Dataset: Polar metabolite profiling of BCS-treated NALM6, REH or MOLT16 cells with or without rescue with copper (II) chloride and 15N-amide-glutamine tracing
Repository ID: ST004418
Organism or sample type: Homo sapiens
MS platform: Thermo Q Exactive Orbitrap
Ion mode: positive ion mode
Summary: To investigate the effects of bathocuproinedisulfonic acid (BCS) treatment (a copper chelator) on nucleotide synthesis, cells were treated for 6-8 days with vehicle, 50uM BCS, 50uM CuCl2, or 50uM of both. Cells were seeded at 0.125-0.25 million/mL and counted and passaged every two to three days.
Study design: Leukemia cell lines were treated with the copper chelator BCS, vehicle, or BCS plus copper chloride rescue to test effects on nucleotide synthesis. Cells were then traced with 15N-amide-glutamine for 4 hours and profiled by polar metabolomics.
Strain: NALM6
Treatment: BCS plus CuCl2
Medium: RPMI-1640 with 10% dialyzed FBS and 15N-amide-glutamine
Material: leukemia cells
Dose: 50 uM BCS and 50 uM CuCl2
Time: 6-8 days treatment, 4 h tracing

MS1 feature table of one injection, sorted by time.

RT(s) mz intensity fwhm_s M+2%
449 153.077 4.8e5 13 -
449 179.093 3.1e5 16 -
449 196.119 2.0e5 16 -
449 123.079 1.8e5 12 -
449 178.109 1.8e5 16 -
452 147.044 7.5e5 10 -
452 119.049 6.1e5 12 -
452 319.063 6.1e5 23 -
452 209.044 4.0e5 22 -
452 367.048 3.9e5 24 -
452 381.043 3.8e5 12 -
452 206.102 3.5e5 25 -
452 169.061 3.4e5 19 -
452 256.092 3.3e5 28 -
452 141.018 3.1e5 22 -
452 228.050 3.1e5 7 -
452 155.034 3.0e5 19 -
452 183.029 2.7e5 16 -
452 173.045 2.5e5 18 -
452 143.034 2.5e5 32 -
452 113.023 2.5e5 21 -
452 118.065 2.1e5 18 -
452 341.045 2.0e5 15 -
452 786.158 1.9e5 6 -
452 248.095 1.6e5 16 -
452 499.066 1.6e5 10 -
452 221.065 1.5e5 15 -
452 229.154 1.4e5 19 -
452 485.070 1.3e5 16 -
452 366.051 1.2e5 24 -
452 319.019 1.2e5 38 -
452 329.096 1.1e5 41 -
452 71.013 8.5e4 19 -
452 138.091 8.0e4 18 -
453 308.132 9.3e5 21 -
453 197.045 7.7e5 21 -
453 303.081 5.5e5 25 -
453 289.071 4.4e5 22 -
453 390.118 4.4e5 21 -
453 144.096 4.2e5 12 -
